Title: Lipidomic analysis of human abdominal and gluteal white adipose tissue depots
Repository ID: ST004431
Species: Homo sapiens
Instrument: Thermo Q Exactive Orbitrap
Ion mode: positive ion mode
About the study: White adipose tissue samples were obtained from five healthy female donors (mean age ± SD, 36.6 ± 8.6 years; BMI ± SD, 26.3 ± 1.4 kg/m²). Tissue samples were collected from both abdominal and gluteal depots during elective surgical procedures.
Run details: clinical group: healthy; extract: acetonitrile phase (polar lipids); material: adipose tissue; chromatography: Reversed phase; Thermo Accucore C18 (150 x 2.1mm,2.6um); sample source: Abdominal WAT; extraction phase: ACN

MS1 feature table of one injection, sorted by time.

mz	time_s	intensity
532.3858	1590	4.7e4
446.3487	1590	4.3e4
266.1738	1592	5.1e4
684.6141	1592	4.4e4
550.4173	1592	4.3e4
701.2561	1603	6.7e4
833.2429	1606	6.3e4
387.1364	1606	4.1e4
687.4435	1608	6.9e4
476.3314	1608	5.0e4
341.2688	1608	4.7e4
298.2025	1611	5.1e4
252.2042	1611	4.3e4
593.5996	1614	6.9e4
272.2226	1614	5.5e4
325.2377	1614	5.1e4
257.1905	1616	1.3e5
356.2893	1616	4.5e4
300.2175	1619	5.4e4
834.2416	1619	5.2e4
740.7665	1619	4.9e4
261.2432	1619	4.1e4
450.3588	1622	9.3e4
537.1676	1622	7.9e4
475.4156	1622	7.4e4
311.1273	1622	6.9e4
774.2750	1622	6.8e4
419.8152	1622	5.5e4
874.5177	1622	5.4e4
267.2324	1622	5.2e4
683.6028	1622	4.2e4
627.2375	1624	6.7e4
415.1066	1624	6.7e4
852.7316	1624	6.3e4
585.4778	1624	5.8e4
726.6253	1624	5.8e4
906.7789	1624	5.7e4
879.7482	1624	5.5e4
894.8112	1624	5.4e4
684.6137	1624	5.2e4
281.2118	1624	5.0e4
328.2570	1624	5.0e4
415.2122	1624	4.7e4
413.2384	1624	4.4e4
274.8818	1627	9.0e4
648.4638	1627	9.0e4
276.8789	1627	6.4e4
283.1528	1627	4.3e4
475.3107	1630	9.2e4
699.5975	1630	7.0e4
797.7434	1630	6.5e4
409.3732	1630	5.9e4
837.7376	1630	5.9e4
256.8213	1630	4.8e4
313.1627	1630	4.8e4
317.3056	1632	5.6e4
820.7401	1632	5.6e4
341.2691	1632	5.5e4
383.3165	1632	4.7e4
746.5634	1632	4.5e4
359.8595	1635	9.5e4
338.3424	1635	5.8e4
555.7907	1638	6.4e4
263.1648	1638	6.0e4
281.8433	1638	5.2e4
405.2642	1638	4.4e4
266.8501	1640	5.6e4
879.8212	1640	5.4e4
329.1598	1640	5.4e4
293.8691	1640	5.0e4
404.8224	1640	4.9e4
419.3165	1643	5.9e5
459.3031	1643	8.5e4
701.7947	1643	5.2e4
350.0643	1643	4.5e4
502.4113	1643	4.1e4
263.0820	1646	8.9e4
270.2148	1646	6.5e4
311.2951	1646	6.0e4
330.2643	1648	6.9e4
307.1904	1648	5.6e4
277.1289	1651	1.6e5
528.7717	1651	5.5e4
267.2324	1651	5.5e4
845.8008	1651	5.2e4
284.9618	1654	2.9e5
429.8443	1654	1.0e5
485.8063	1654	5.4e4
389.2694	1654	5.1e4
284.2954	1656	4.1e5
372.3200	1656	2.3e5
283.2266	1656	6.4e4
888.7659	1656	5.1e4
357.2042	1656	5.0e4
855.7421	1656	5.0e4
454.8664	1656	4.8e4
400.8283	1659	1.6e5
665.4619	1659	8.9e4
332.8404	1659	6.8e4
402.3585	1659	6.3e4
853.7312	1659	5.8e4
328.2485	1659	5.6e4
332.9998	1659	5.3e4
399.3481	1659	4.8e4
324.2175	1659	4.4e4
310.2382	1659	4.1e4
392.7962	1662	5.7e4
338.3424	1662	5.0e4
684.6138	1662	4.4e4
422.3272	1664	1.6e5
647.3848	1664	1.2e5
675.4159	1664	6.2e4
361.8566	1664	6.1e4
726.6258	1664	5.7e4
487.8033	1664	5.0e4
787.8435	1664	4.5e4
376.2702	1667	1.2e5
288.9558	1667	1.1e5
313.0977	1667	1.0e5
417.8184	1667	5.9e4
891.7857	1667	4.8e4
619.3533	1670	9.0e4
291.8720	1670	8.2e4
334.8375	1670	6.4e4
325.2378	1670	5.5e4
643.8366	1670	5.1e4
414.8505	1670	5.0e4
256.2641	1672	1.6e5
301.9009	1672	9.4e4
264.8531	1672	5.8e4
311.2950	1672	5.6e4
803.5444	1672	5.2e4
551.2195	1672	4.8e4
251.2010	1675	2.7e5
549.5084	1675	2.5e5
402.8252	1675	1.5e5
550.4174	1675	5.2e4
409.3730	1677	5.4e4
810.7195	1677	4.4e4
403.2336	1680	2.0e5
411.1730	1680	1.4e5
335.2212	1680	7.3e4
363.1723	1680	6.1e4
255.1960	1680	6.0e4
341.2327	1680	5.7e4
289.2743	1683	1.1e5
557.8648	1685	5.3e4
601.5239	1685	4.9e4
344.2993	1688	5.2e4
357.2042	1691	5.3e4
419.2479	1693	2.6e5
470.8129	1693	1.2e5
358.2012	1693	6.2e4
317.3056	1693	4.4e4
637.3066	1696	1.9e5
315.2537	1696	1.0e5
476.3305	1696	5.6e4
487.8037	1696	5.5e4
267.1209	1696	5.2e4
531.4092	1699	6.2e4
906.7769	1699	5.4e4
457.2760	1699	5.0e4
304.2490	1699	5.0e4
518.4337	1701	4.8e4
464.8953	1701	4.5e4
495.8350	1704	1.2e5
497.8320	1704	8.1e4
324.2176	1704	5.1e4
432.9196	1704	4.8e4
298.2461	1707	5.2e4
367.2467	1707	4.9e4
413.2384	1707	4.8e4
427.8475	1709	1.5e5
684.4907	1709	6.6e4
480.3696	1709	5.7e4
347.3161	1709	5.4e4
419.8152	1715	5.2e4
518.3703	1715	4.3e4
252.9977	1720	2.0e5
433.3322	1720	1.4e5
473.3250	1720	4.9e4
864.7663	1723	4.2e5
892.7972	1723	2.9e5
848.7702	1723	2.4e5
890.7820	1723	2.3e5
866.7811	1723	2.3e5
838.7507	1723	2.0e5
878.7432	1723	1.8e5
836.7347	1723	1.8e5
906.7773	1723	1.7e5
862.7516	1723	1.3e5
879.8213	1723	1.1e5
853.7315	1723	8.5e4
478.1794	1723	7.9e4
876.7385	1723	7.6e4
670.5634	1723	7.2e4
356.2892	1723	5.5e4
298.2024	1723	5.0e4
584.4745	1725	1.8e5
846.4863	1725	7.5e4
761.2216	1725	6.0e4
425.3664	1728	1.1e5
554.4635	1728	1.0e5
391.3419	1728	7.7e4
504.3212	1728	6.2e4
328.2484	1728	6.1e4
464.8954	1728	5.3e4
833.2428	1728	5.2e4
357.2042	1728	5.0e4
502.4116	1728	4.5e4
286.9588	1730	2.8e5
468.8160	1730	1.3e5
538.8007	1730	1.2e5
314.1474	1733	2.3e5
586.5421	1733	1.5e5
604.7912	1733	1.2e5
541.4517	1733	8.6e4
476.9051	1733	5.3e4
383.3164	1733	5.1e4
646.3812	1736	3.3e5
527.4359	1736	1.4e5
401.2183	1736	1.3e5
448.3513	1736	8.2e4
283.2637	1738	1.7e5
483.4098	1738	1.4e5
285.2430	1738	8.3e4
261.1492	1738	5.9e4
532.3856	1738	5.3e4
328.0121	1741	1.4e5
371.1019	1741	8.9e4
330.0090	1744	1.5e5
565.8198	1744	8.3e4
310.2371	1744	5.4e4
313.1627	1744	5.0e4
410.9406	1744	4.7e4
265.1805	1746	1.0e5
341.0942	1746	6.8e4
344.8664	1749	1.7e5
563.8228	1749	1.2e5
629.5558	1749	6.3e4
514.8761	1749	5.2e4
672.7787	1752	1.1e5
698.5941	1752	7.1e4
537.3959	1752	5.9e4
347.3160	1752	5.5e4
317.3055	1752	5.0e4
448.2810	1752	4.8e4
410.8572	1754	5.1e5
618.3498	1754	2.2e5
333.3005	1754	9.6e4
585.4776	1754	6.4e4
361.8564	1754	4.9e4
330.2643	1757	5.7e4
357.2043	1757	5.7e4
476.3306	1757	5.6e4
267.2323	1757	5.3e4
404.3015	1760	8.4e4
415.2124	1760	4.8e4
313.2742	1762	3.6e5
674.4126	1762	1.6e5
551.5043	1762	9.8e4
552.1982	1762	9.6e4
803.5448	1762	6.8e4
329.3613	1762	6.2e4
263.1647	1762	5.8e4
548.3470	1765	5.9e4
311.2951	1765	5.8e4
606.7882	1768	1.2e5
659.5147	1768	6.5e4
267.1208	1768	6.2e4
270.2148	1768	5.8e4
439.8727	1770	1.1e5
325.2003	1770	6.0e4
559.5182	1770	5.5e4
351.2530	1770	5.0e4
453.3264	1773	1.9e5
470.3337	1773	9.0e4
432.2816	1773	7.7e4
283.1526	1773	5.7e4
389.2692	1773	5.7e4
342.8694	1776	2.4e5
396.3678	1776	2.1e5
350.3271	1776	1.5e5
252.1893	1776	1.2e5
299.2222	1776	6.3e4
905.7605	1776	6.2e4
586.8711	1776	5.9e4
270.3161	1776	5.7e4
613.5611	1776	5.5e4
315.1786	1776	4.6e4
279.1806	1778	9.4e4
430.2661	1778	6.2e4
408.9176	1778	6.1e4
341.2327	1778	5.7e4
769.7820	1778	5.0e4
328.2485	1781	5.8e4
325.2376	1781	5.6e4
481.2849	1781	5.5e4
356.3892	1783	6.1e4
414.8508	1783	6.0e4
550.2189	1786	1.1e5
268.1995	1786	9.5e4
388.3431	1789	1.1e5
277.2168	1789	7.6e4
654.5687	1789	7.5e4
295.2125	1789	7.3e4
832.2416	1789	6.2e4
726.6249	1789	5.6e4
363.2534	1791	1.3e5
571.4618	1791	1.3e5
460.3644	1791	1.1e5
631.8102	1791	1.0e5
252.0507	1791	9.8e4
453.3989	1791	8.3e4
767.7854	1791	7.5e4
319.2252	1791	7.0e4
336.2387	1791	6.8e4
626.5372	1791	6.4e4
601.5244	1791	6.1e4
307.1903	1791	5.8e4
267.1961	1794	5.1e5
259.1910	1794	1.3e5
478.9282	1794	9.0e4
672.5268	1794	7.5e4
255.1960	1794	6.1e4
879.7483	1794	6.0e4
409.3729	1794	5.9e4
353.9015	1794	5.7e4
347.3162	1794	5.4e4
399.3479	1794	5.2e4
664.8871	1794	4.8e4
337.2354	1797	1.2e5
698.5938	1797	6.7e4
270.2146	1797	5.5e4
601.4724	1799	6.4e4
267.2324	1802	5.5e4
476.9052	1802	5.3e4
298.2460	1802	5.2e4
269.1748	1805	6.2e4
531.4092	1805	6.0e4
286.9077	1807	7.1e4
303.2900	1807	6.7e4
305.1730	1807	6.5e4
493.1229	1807	6.2e4
328.2486	1807	5.5e4
331.2247	1807	5.3e4
553.4607	1810	1.6e5
966.7846	1810	5.6e4
532.9001	1813	6.2e4
544.8923	1813	5.2e4
416.3546	1815	8.3e4
413.2383	1815	5.0e4
313.1625	1818	5.7e4
326.3424	1821	5.6e4
329.3613	1821	5.4e4
415.2119	1821	5.2e4
325.2929	1823	7.0e4
832.2421	1823	5.7e4
779.8114	1823	5.7e4
568.8947	1823	5.3e4
437.8762	1826	3.1e5
273.1855	1826	2.3e5
263.2376	1826	7.4e4
687.2031	1826	6.9e4
456.3180	1826	6.4e4
678.9039	1826	6.0e4
281.2117	1826	5.4e4
329.1599	1826	4.8e4
338.3425	1826	4.6e4
394.3024	1829	2.6e5
328.0821	1829	2.6e5
548.8295	1829	2.6e5
439.3833	1829	1.3e5
536.8036	1829	1.2e5
614.9033	1829	7.8e4
682.8905	1829	5.8e4
301.1798	1829	5.1e4
742.7630	1831	9.6e4
808.7527	1831	7.2e4
504.3211	1831	6.4e4
363.1722	1831	6.1e4
409.2574	1831	5.6e4
473.3254	1831	5.1e4
335.2564	1834	7.5e4
436.8593	1834	5.7e4
287.2223	1837	1.1e5
833.2438	1837	6.0e4
537.1675	1837	5.7e4
837.7361	1839	6.2e4
906.7765	1839	5.4e4
412.8541	1842	3.1e5
328.3580	1842	2.4e5
281.2480	1842	1.4e5
698.5941	1842	7.3e4
303.2900	1842	7.0e4
255.1961	1842	6.7e4
701.7947	1842	6.1e4
668.8770	1842	6.1e4
585.4780	1842	5.6e4
413.2385	1842	5.5e4
